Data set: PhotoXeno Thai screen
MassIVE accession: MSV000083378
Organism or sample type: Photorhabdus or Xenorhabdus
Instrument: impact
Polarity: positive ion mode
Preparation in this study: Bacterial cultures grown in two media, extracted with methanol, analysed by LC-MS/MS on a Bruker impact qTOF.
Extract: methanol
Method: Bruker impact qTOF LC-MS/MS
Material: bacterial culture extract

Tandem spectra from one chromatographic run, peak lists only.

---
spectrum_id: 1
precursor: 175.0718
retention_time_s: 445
mz: [128.0611,129.0680,155.0597,127.0532,115.0533,157.0643,117.0687,130.0721]
intensity: [999,370,188,135,116,90,58,37]

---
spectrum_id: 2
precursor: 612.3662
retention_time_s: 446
mz: [133.0849,177.1118,124.0799,102.0660,155.0978,221.1379,146.0926,199.1247,243.1514,168.1071,166.0897,265.1641,190.1195,117.0901,144.0761,188.1020,210.1154,412.1352,610.3406,134.0878,131.0690,254.1418,232.1291,309.1901,212.1327,610.0062,175.0960,610.6718]
intensity: [999,556,461,455,392,291,287,226,191,176,149,137,121,108,107,105,97,90,75,67,60,59,57,55,55,52,51,45]

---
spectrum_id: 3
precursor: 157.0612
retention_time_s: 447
mz: [128.0611,155.0597,127.0532,129.0668,102.0451,115.0525,157.0642,126.0459,145.0639]
intensity: [999,202,178,163,55,52,49,37,31]

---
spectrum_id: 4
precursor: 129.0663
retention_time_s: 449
mz: [103.0532,127.0501,129.0630,106.0460,115.0537,104.0535,102.0602,95.0465,118.9672,105.0684,102.0413,105.0449]
intensity: [999,999,796,492,492,376,347,333,318,203,159,159]

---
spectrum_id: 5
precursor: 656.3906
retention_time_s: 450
mz: [133.0852,177.1122,124.0793,102.0662,146.0930,155.0983,221.1380,166.0896,199.1251,210.1166,144.0765,188.1030,232.1298,265.1642,168.1063,243.1504,254.1416,654.3665,117.0903,190.1197,654.0314,212.1314,131.0687,460.2733,178.1152,309.1888,134.0889,323.8455]
intensity: [999,649,485,404,316,303,275,261,245,216,199,169,161,151,147,143,121,104,90,80,68,67,65,64,57,56,56,53]

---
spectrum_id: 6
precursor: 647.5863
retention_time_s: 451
mz: [133.0849,177.1116,124.0795,102.0661,221.1383,146.0927,155.0984,168.1068,199.1249,166.0900,144.0758,188.1031,265.1646,243.1512,190.1202,309.1895,210.1160,232.1289,212.1335,117.0906,131.0698,355.2708,330.1137,254.1433,276.1548,134.0877,111.0717,279.8172]
intensity: [999,606,456,414,359,330,313,259,230,172,167,160,142,133,103,90,86,85,80,80,79,78,66,64,57,56,50,43]

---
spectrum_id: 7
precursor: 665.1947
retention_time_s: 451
mz: [133.0852,177.1118,124.0799,102.0660,146.0931,155.0985,221.1374,355.2693,166.0894,168.1063,188.1025,199.1251,243.1511,265.1634,210.1160,144.0760,117.0902,190.1199,254.1431,232.1284,356.2719,134.0885,212.1324,175.0965,276.1547,173.0972,235.7919,287.1750]
intensity: [999,598,539,326,312,304,289,213,213,197,192,188,169,165,143,137,111,108,93,81,62,59,55,53,51,49,46,43]

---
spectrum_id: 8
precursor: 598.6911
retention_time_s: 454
mz: [133.0851,124.0798,177.1120,102.0660,146.0928,155.0981,221.1384,168.1067,199.1253,309.1791,243.1516,188.1031,144.0757,265.1646,166.0899,190.1194,117.0900,131.0698,210.1152,134.0882,232.1286,175.0961,212.1325,111.0717,254.1418,287.1759,178.1150,310.1832]
intensity: [999,603,600,478,396,338,314,242,203,136,133,121,117,114,106,103,83,68,63,59,58,57,50,48,46,44,43,37]

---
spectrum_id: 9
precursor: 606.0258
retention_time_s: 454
mz: [133.0852,177.1121,124.0797,102.0662,146.0931,155.0984,221.1381,199.1250,168.1068,190.1198,243.1507,265.1643,166.0898,144.0761,188.1028,117.0898,131.0695,134.0881,309.1903,210.1161,232.1294,212.1326,178.1153,254.1419,175.0960,111.0719,299.1654,287.1747]
intensity: [999,711,593,539,398,368,311,272,205,152,149,140,139,125,109,104,77,72,67,61,56,52,50,43,42,38,38,36]

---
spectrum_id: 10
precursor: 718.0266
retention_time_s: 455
mz: [133.0852,177.1116,221.1384,146.0926,102.0662,124.0792,188.1025,166.0898,155.0980,144.0763,210.1160,265.1651,199.1252,299.1651,168.1067,232.1293,243.1525,254.1424,131.0686,190.1194,117.0901,279.8177,276.1551,175.0965,235.7918,212.1307,309.1723,716.4045]
intensity: [999,476,356,324,300,297,283,238,231,220,175,161,143,133,132,132,97,91,87,83,81,66,61,54,54,52,47,46]

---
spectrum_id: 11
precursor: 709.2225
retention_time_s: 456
mz: [133.0849,177.1119,124.0797,102.0662,221.1383,155.0983,168.1062,146.0924,199.1250,166.0902,188.1028,144.0766,265.1646,210.1160,232.1300,117.0896,243.1503,254.1422,190.1197,405.2954,212.1334,175.0946,309.1895,134.0884,113.0583,276.1526,131.0700,157.0835]
intensity: [999,566,422,295,268,242,213,198,174,169,162,156,156,149,124,120,113,105,90,84,71,66,63,53,52,50,50,38]

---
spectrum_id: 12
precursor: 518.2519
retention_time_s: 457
mz: [133.0851,102.0664,124.0797,299.1638,146.0934,177.1122,300.1668,134.0256,155.0984,111.0724,240.1027,283.1214,259.1725,117.0888,220.0951,144.0748,311.1502,359.1816,309.1339,310.1391,377.1905,138.0341,377.2321,131.0692,168.1076,199.1258,388.1215,115.0736]
intensity: [999,986,755,475,247,223,118,105,100,94,83,80,79,75,74,65,62,61,58,58,56,54,51,50,49,49,45,44]

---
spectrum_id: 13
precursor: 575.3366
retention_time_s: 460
mz: [133.0850,102.0659,124.0794,299.1646,177.1115,146.0930,155.0986,144.0762,166.0902,168.1064,300.1672,188.1026,117.0906,221.1376,131.0685,111.0716,134.0880,199.1246,232.1286,178.1150,190.1193,115.0750,113.0586,210.1165]
intensity: [999,831,602,555,352,310,187,138,121,97,87,86,81,72,71,65,57,53,44,39,38,35,32,31]

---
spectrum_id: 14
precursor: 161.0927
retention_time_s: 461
mz: [128.0614,129.0646,155.0611,129.0431,115.0534,126.0451,117.0697,102.0451,144.0817,105.0684,116.0570,103.0519,156.0656,119.0024,104.0568,143.0713,135.0851,131.0704,127.0570,128.9092,107.0671,124.9661,141.0682,130.0618,95.0471,145.0626,157.0848,116.0049]
intensity: [999,571,248,203,194,165,162,140,138,90,88,86,83,79,77,70,68,61,59,59,56,56,54,52,50,50,47,45]

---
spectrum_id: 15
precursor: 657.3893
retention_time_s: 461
mz: [133.0848,177.1119,124.0797,102.0660,146.0930,221.1380,155.0980,199.1249,168.1064,190.1197,166.0903,144.0766,188.1037,117.0905,265.1649,243.1507,210.1162,175.0956,254.1428,232.1284,134.0876,131.0699,113.0585,309.1902,234.1458,212.1324,276.1547,193.1123]
intensity: [999,751,528,445,367,316,271,258,187,149,148,144,144,142,140,131,97,96,91,77,72,62,59,57,52,48,46,39]

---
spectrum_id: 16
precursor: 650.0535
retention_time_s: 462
mz: [133.0846,351.0835,177.1118,124.0799,102.0661,146.0928,221.1380,155.0984,168.1068,199.1251,166.0896,352.0874,188.1027,144.0759,265.1646,243.1513,117.0898,232.1288,210.1161,254.1421,190.1191,309.1923,276.1566,131.0698,175.0956,111.0714,134.0883,212.1341]
intensity: [999,849,611,512,417,346,326,324,246,246,230,195,191,182,171,164,113,110,106,102,89,74,63,62,58,55,53,50]

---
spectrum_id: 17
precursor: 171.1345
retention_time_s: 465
mz: [128.0619,129.0677,97.0633,107.0471,155.0580,102.0455,95.0844,155.0730,124.9895,107.0833,157.0645,106.9900,115.0528,105.0413,153.0224,111.1186,127.0532,103.0528,97.0460,108.0878,109.1005,108.0595,128.9631,135.1191,151.0595,161.0153,142.0697,126.0496]
intensity: [999,312,182,115,115,112,100,98,93,91,91,85,83,78,78,72,72,66,64,59,57,55,55,55,55,55,53,51]

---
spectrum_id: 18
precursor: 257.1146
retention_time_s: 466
mz: [254.0801,129.0684,173.0595,170.0595,226.0864,105.0318,134.9540,154.0653,227.0919,103.0512,255.0805,130.0631,116.9646,212.1518,165.0543,120.9975,128.0608,217.0844,226.0599,107.0844,96.0823,117.0687,131.0431,219.0213,208.0745,105.0698,120.0913,152.9529]
intensity: [999,356,356,345,335,319,292,292,287,276,276,260,250,229,223,207,207,207,202,191,186,186,186,170,165,159,159,159]

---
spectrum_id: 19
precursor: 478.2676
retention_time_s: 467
mz: [133.0849,124.0799,102.0665,146.0904,157.0654,475.2879,155.0929,111.0701,161.0628,129.0687,147.0786,117.0902,221.1148,174.0954,132.1033,124.0405,173.0441,388.2914,464.7625,177.1096,120.0764,144.0784,220.0903,110.0663,462.2880,453.3180,461.2660,110.0969]
intensity: [999,735,650,525,311,308,278,257,230,190,163,156,156,149,142,139,139,139,135,132,125,125,122,119,119,115,115,112]

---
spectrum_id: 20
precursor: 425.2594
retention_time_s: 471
mz: [232.1335,215.1053,320.2582,250.1446,216.1095,159.0444,277.2127,408.2385,407.1855,117.0680,233.1363,176.0545,408.1658,425.2631,133.0653,145.0628,303.2321,176.0701,133.0851,100.0378,363.2596,267.2466,96.0867,157.0646,278.2171,302.2447,321.2634,102.0657]
intensity: [999,774,763,682,660,575,559,553,526,505,473,457,435,424,376,344,328,306,279,274,274,269,263,263,263,258,247,236]

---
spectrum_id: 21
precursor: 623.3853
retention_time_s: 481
mz: [623.3876,133.0851,124.0794,102.0662,177.1119,146.0931,155.0975,144.0759,323.0525,117.0897,166.0895,188.1024,168.1068,131.0692,134.0885,221.1390,199.1253,210.1163,190.1197,232.1282,595.3927,113.0582,175.0958,159.1016,111.0711]
intensity: [999,751,557,546,272,255,129,109,107,102,67,61,60,51,44,42,40,33,31,30,30,26,25,23,23]

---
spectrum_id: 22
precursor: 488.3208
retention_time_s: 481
mz: [133.0849,135.0913,102.0660,124.0799,177.1133,213.1600,118.0649,241.0849,146.0938,117.0890,106.0665,142.0904,155.0835,173.0418,144.0776,151.0573,136.0942,190.1188,276.1661,131.0507,153.0716,157.0635,337.1711,326.2384,185.1646,143.1176,174.0426,150.0532]
intensity: [999,696,616,601,271,223,220,218,183,153,140,134,134,124,116,111,102,98,96,93,93,91,89,84,82,80,80,78]

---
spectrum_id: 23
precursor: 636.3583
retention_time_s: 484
mz: [133.0853,102.0660,124.0797,177.1119,146.0930,144.0762,166.0902,117.0898,155.0984,168.1064,221.1387,188.1028,210.1165,113.0580,131.0694,134.0887,111.0714,199.1254,193.1121,99.0794,636.3610,115.0740,190.1187,175.0957]
intensity: [999,677,526,314,288,168,132,128,124,97,80,76,75,62,55,55,46,46,46,46,40,37,36,32]

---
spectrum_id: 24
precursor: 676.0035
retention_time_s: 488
mz: [133.0851,102.0663,124.0794,177.1120,146.0932,144.0761,117.0899,155.0986,166.0897,168.1063,188.1026,221.1372,199.1248,113.0588,131.0697,232.1301,210.1177,134.0886,193.1126,190.1207,115.0745,175.0954,254.1426,265.1651,99.0796]
intensity: [999,742,603,402,284,176,158,158,148,147,133,92,62,60,56,54,52,51,48,46,44,42,40,36,33]

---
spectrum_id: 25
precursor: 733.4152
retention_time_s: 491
mz: [133.0853,124.0800,102.0661,177.1121,444.1614,146.0930,144.0767,117.0899,168.1071,315.1605,166.0901,221.1387,199.1256,155.0979,190.1198,210.1161,131.0699,188.1032,439.2781,730.8030,445.1663,113.0585,733.4152,115.0746,178.1155,175.0954,134.0874,309.1883]
intensity: [999,516,453,348,266,196,159,153,132,122,119,112,109,96,78,77,73,67,63,62,56,48,47,47,46,39,35,33]

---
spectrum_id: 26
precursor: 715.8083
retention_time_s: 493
mz: [133.0853,102.0661,124.0798,177.1119,166.0901,146.0929,144.0762,188.1033,117.0901,155.0977,232.1281,168.1071,221.1383,131.0692,134.0887,210.1169,99.0790,265.1636,712.9047,712.4059,235.7937,157.1230,712.6578,190.1198,199.1254,215.1249,221.1174,175.0965]
intensity: [999,515,441,358,314,308,245,199,169,106,99,93,79,78,78,74,66,64,61,59,55,52,50,49,47,46,46,45]

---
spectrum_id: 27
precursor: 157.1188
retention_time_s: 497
mz: [128.0610,153.0687,115.0531,155.0841,155.0595,127.0536,152.0612,154.0748,129.0674,145.0648,129.0439,116.0582,126.0459,95.0462,105.0422,151.0543,130.0811,141.0697,101.0387,102.0438,153.0912,128.1011,139.0543]
intensity: [999,796,666,629,489,407,339,332,279,86,70,63,62,58,56,54,43,42,41,39,37,33,33]

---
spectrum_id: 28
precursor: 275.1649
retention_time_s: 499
mz: [105.0318,123.0429,117.0687,105.0680,106.0359,115.0533,129.0675,137.0251,128.0601,183.0808,161.9910,95.0841,124.0476,153.0659,201.0441,165.0743,106.0725,157.0877,174.0544,165.9381,112.0497,138.0664,151.9916,212.0830,109.0114,124.1134,184.0737,237.1863]
intensity: [999,265,248,135,113,106,93,83,81,79,76,74,69,69,69,66,64,64,61,59,56,54,54,52,51,51,51,51]

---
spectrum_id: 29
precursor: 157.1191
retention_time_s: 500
mz: [115.0532,128.0609,153.0692,129.0680,155.0846,152.0607,127.0545,154.0762,155.0603,116.0597,151.0540,126.0450,141.0678,105.0434,102.0442,113.9618,129.0438,130.0702,117.0673,139.0545,145.0653,142.0801,140.0636,153.1073,105.0701,129.0952,104.0504,150.0508]
intensity: [999,996,711,546,531,398,392,373,227,167,142,117,94,75,65,60,60,49,45,45,45,43,41,39,35,31,30,30]

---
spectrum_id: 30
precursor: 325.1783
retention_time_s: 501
mz: [325.1803,157.0646,129.0690,120.0803,128.0616,117.0682,155.0596,158.0693,115.0555,152.9453,105.0678,166.0862,170.9565,164.1038,173.0689,299.1299,222.0543,135.9734,261.1830,161.0523,257.0481,118.0607,285.1262,155.0845,110.0606,121.0997,230.1114,131.0500]
intensity: [999,909,588,325,289,186,121,109,88,88,75,65,62,43,42,41,40,38,38,37,36,35,35,33,31,31,31,30]

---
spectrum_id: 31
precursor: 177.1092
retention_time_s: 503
mz: [128.0613,117.0690,115.0536,155.0845,152.0622,153.0686,129.0679,165.0687,155.0601,118.0739,154.0780,95.0480,123.0418,130.0744,106.0703,116.0573,127.0533,151.0526,101.0009,141.0669,136.0501,105.0670,139.0548,110.0345,103.0529,131.0564,105.0303,135.0911]
intensity: [999,974,865,663,514,429,292,285,267,211,188,171,151,130,128,115,115,97,96,96,90,87,87,81,76,70,67,67]

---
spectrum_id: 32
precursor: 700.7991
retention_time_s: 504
mz: [133.0851,124.0797,102.0662,177.1124,146.0930,155.0979,117.0896,144.0771,221.1381,166.0896,113.0587,290.1073,168.1067,134.0883,131.0704,299.1127,188.1031,199.1255,115.0742,271.1339,175.0981,111.0725,229.0874,99.0794,183.0801,190.1199,265.1645,232.1304]
intensity: [999,669,533,389,308,181,146,137,109,108,96,85,81,74,74,61,60,57,55,53,47,46,46,45,43,41,41,40]

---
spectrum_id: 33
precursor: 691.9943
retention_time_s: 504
mz: [133.0849,124.0799,102.0660,177.1127,146.0929,155.0987,166.0901,144.0762,117.0902,131.0695,168.1058,188.1032,99.0794,199.1242,221.1375,113.0591,290.1058,183.0802,271.1313,190.1190,134.0879,111.0723,210.1172,690.3915,232.1273,159.1023,299.1100,157.1199]
intensity: [999,673,618,401,362,187,164,137,114,109,102,99,93,83,81,69,66,57,57,53,53,50,50,46,45,42,42,40]

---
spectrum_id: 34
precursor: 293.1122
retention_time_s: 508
mz: [117.0689,105.0329,115.0523,131.0856,223.1491,106.0359,129.0702,155.0869,183.0811,109.0734,118.0701,154.0764,146.1022,182.0571,150.9818,182.0978,95.0844,135.0252,213.1555,105.0759,123.0770,153.0680,159.0811,193.1038,123.0426,207.0820,265.0179,97.9648]
intensity: [999,343,279,264,223,177,172,172,166,133,128,113,102,100,95,95,92,87,85,82,79,79,79,79,77,77,77,74]

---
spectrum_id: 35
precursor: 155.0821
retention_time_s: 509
mz: [153.0686,115.0533,128.0618,129.0677,155.0844,152.0607,127.0528,116.0575,105.0434,145.0649,130.0742,116.9754,142.0759,142.0640,102.0443,117.0716,146.0677,120.0467,127.0951,142.0341,135.0276,126.0440,114.9674,110.0324,129.0881,95.0472,107.0472,114.0153]
intensity: [999,831,807,582,348,302,290,160,132,113,109,89,87,85,83,75,75,73,69,69,59,53,49,45,45,43,41,39]

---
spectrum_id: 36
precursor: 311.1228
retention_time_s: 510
mz: [135.0911,118.0644,106.0641,199.1804,136.0936,203.1540,254.2476,248.1759,227.1759,119.0672,270.1477,154.1588,107.0669]
intensity: [999,350,240,124,87,87,79,70,41,40,40,39,38]

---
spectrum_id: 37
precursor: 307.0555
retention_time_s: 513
mz: [135.0915,118.0640,199.1798,106.0639,248.1743,136.9753,136.0938,227.1744,203.1554,95.0838,209.1171,128.0621,276.1734,155.1608,107.0681]
intensity: [999,453,226,158,131,107,103,82,79,76,69,39,35,33,31]

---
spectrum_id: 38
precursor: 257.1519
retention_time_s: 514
mz: [254.0818,226.0856,255.0848,117.0691,111.0429,257.1542,128.0607,115.0532,227.0893,157.0634,129.0679,101.9483,152.0623,154.0660,121.0280,155.0561,183.0652,118.0709,183.0921,141.0683,153.0678,198.0887,105.0672,131.0831,171.0785,155.0718,95.0837,139.0539]
intensity: [999,435,386,317,240,212,211,185,122,117,110,108,79,66,62,61,57,57,56,50,46,46,42,42,42,41,40,39]

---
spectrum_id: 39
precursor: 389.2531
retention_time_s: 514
mz: [136.9739,214.9904,154.9860,149.0211,271.1034,228.9798,309.0245,248.9682,158.0659,230.9634,123.0419,117.0719,387.2664,152.9498,157.1035,155.1018,181.0654,207.0112,232.9991,282.1246,116.0715,119.0827,156.8893,177.0397,238.0192,138.9705,123.1163,139.0596]
intensity: [999,201,149,109,99,97,95,93,87,85,79,77,77,70,66,64,64,64,64,62,60,60,60,60,60,58,56,56]

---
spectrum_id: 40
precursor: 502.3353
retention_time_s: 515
mz: [133.0855,102.0664,124.0799,146.0934,177.1116,144.0763,188.1029,221.1396,155.0985,157.0646,175.0960,111.0720,166.0898,99.0787,103.0711,113.0599,117.0896,168.1075,131.0669,184.0724,232.1266,210.1152,226.0847,134.0890,158.0858,182.0580,219.1146]
intensity: [999,780,582,290,275,135,89,78,74,74,66,65,50,49,49,47,45,43,41,39,37,36,36,36,31,30,30]

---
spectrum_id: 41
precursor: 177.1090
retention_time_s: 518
mz: [117.0694,128.0609,115.0541,101.0011,129.0694,102.0433,101.9475,135.0903,153.9311,109.0098,101.9180,130.0704,163.1241,98.0238,109.0790,103.0529,160.1120,107.0024,131.0848,131.9715,133.9575,111.0438,119.0140,137.1057,152.0086,118.0761,134.0606,138.0322]
intensity: [999,811,607,232,194,163,128,113,110,106,97,88,88,81,81,78,78,75,75,75,75,72,72,72,72,69,69,69]

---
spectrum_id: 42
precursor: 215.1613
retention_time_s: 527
mz: [107.0483,152.0610,165.0701,166.0758,135.0435,103.0529,167.0849,129.0678,176.0620,104.0603,151.0534,153.0669,115.0529,128.0623,141.0698,177.0699,194.0728,105.0324,108.0507,109.0275,213.0903,179.0606,143.0860,121.0278,155.0580,102.0469,136.0471,105.0447]
intensity: [999,824,649,426,399,281,259,180,147,138,126,123,113,110,109,108,90,88,87,65,65,62,43,42,38,37,35,34]

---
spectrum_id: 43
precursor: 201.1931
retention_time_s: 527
mz: [152.0621,128.0615,153.0693,199.0776,155.0851,129.0679,145.0655,197.0594,181.0679,179.0612,127.0539,168.0789,115.0525,169.1276,113.9626,185.0488,108.9586,142.8572,141.9669,142.0711,101.0226,102.0927,155.0649,181.0948,184.0533,116.9782,151.0534,172.0871]
intensity: [999,703,698,653,363,329,301,285,268,251,246,246,240,240,229,229,212,212,201,195,184,179,173,173,167,156,156,151]

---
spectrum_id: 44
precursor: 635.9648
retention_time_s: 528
mz: [133.0858,102.0666,124.0804,177.1129,155.0986,166.0911,117.0897,146.0933,213.0905,255.1384,633.1584,233.0693,487.1904,157.1219,621.6848,633.7633,633.3650,633.5647,188.1035,115.0735,219.1194,99.0797,236.1487,635.9659,595.1772,632.9585,129.0687,624.7756]
intensity: [999,535,531,406,286,255,215,211,206,204,195,171,169,166,166,155,146,144,138,135,129,122,122,120,118,118,113,113]

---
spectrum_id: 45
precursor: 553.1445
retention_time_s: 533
mz: [157.0645,102.0660,129.0689,158.0681,133.0854,124.0795,226.0874,276.0685,177.1123,128.0623]
intensity: [999,125,120,102,96,82,67,46,36,35]

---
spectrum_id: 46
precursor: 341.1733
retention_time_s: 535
mz: [341.1761,107.0834,145.0156,111.0549,323.1793,193.0878,96.0806,191.1319,106.0635,145.1020,267.0118,338.1701,271.0102,305.1097,239.0916,97.0743,262.1489,301.0667,114.0877,123.0506,146.9574,171.1338,257.0774,321.2767,125.0699,161.0002,130.0522,146.9940]
intensity: [999,224,193,165,165,141,138,134,131,131,124,124,121,121,117,110,110,107,103,103,103,103,100,100,96,96,93,93]

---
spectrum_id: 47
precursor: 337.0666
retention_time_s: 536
mz: [321.2553,213.0912,111.0531,192.9899,135.0427,147.1105,101.9487,135.0894,152.0602,255.1364,99.0550,178.9058,133.1025,236.1729,129.1012,149.0113,171.1468,164.1048,263.0800,260.0245,109.0997,221.1037,114.0902,131.0527,179.9653,154.9535,107.9671,225.1548]
intensity: [999,922,722,676,569,469,453,453,400,392,384,353,346,346,330,323,323,315,315,307,300,292,284,284,284,277,269,269]

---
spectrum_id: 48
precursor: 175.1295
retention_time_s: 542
mz: [117.0697,128.0619,115.0530,129.0668,155.0587,101.0047,130.0662,118.0699,116.0602,128.1048,109.1027,114.0037,134.0159,173.0701,119.0853,127.0472,157.0632,103.0522,172.0975,107.0840,114.0879,126.9980,110.0815,132.0435,103.0130,120.9520,125.0714,156.0679]
intensity: [999,868,795,349,335,330,301,296,286,170,155,150,145,141,131,121,121,116,116,112,107,107,102,102,97,97,97,97]

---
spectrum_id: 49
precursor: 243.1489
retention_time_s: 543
mz: [105.0678,107.0825,154.0737,120.0779,124.9984,106.0718,240.1023,98.0600,217.1348,98.9738,103.0529,141.0686,190.0001,156.9916,141.0116,123.0273,163.9832,110.9734,117.0682,210.0541,170.0213,204.9956,104.0566,107.0599,119.0836,159.9860,168.0536,100.1087]
intensity: [999,374,320,288,244,212,212,208,183,180,162,151,147,140,133,129,129,126,122,122,119,115,111,111,111,111,111,108]

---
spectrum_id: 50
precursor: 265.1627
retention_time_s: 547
mz: [152.0707,95.0842,121.1001,107.0840,105.0679,129.0670,108.0875,239.0994,249.1857,118.0683,119.0875,133.0967,134.0530,105.0427,98.0559,131.0002,196.1087,95.0482,111.0426,172.1179,131.0847,208.1067,117.0684,129.0337,148.1129,262.2480,97.9685,108.0648]
intensity: [999,557,400,363,345,333,291,236,230,206,200,200,200,188,182,182,182,176,176,170,164,157,151,151,151,151,145,145]

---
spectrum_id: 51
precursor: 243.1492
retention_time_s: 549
mz: [105.0687,120.0798,240.1016,135.0803,103.0520,129.0674,162.9719,102.0907,168.9153,154.0749,98.0603,143.0816,241.1119,184.0517,122.0950,123.0040,107.0838,121.0802,155.1133,155.0010,130.0093,217.1319,139.0397,181.9953,241.1788,95.0826,117.0688,127.0867]
intensity: [999,545,495,300,245,228,212,187,187,173,168,154,146,135,132,129,124,124,116,113,110,102,99,99,96,94,91,91]
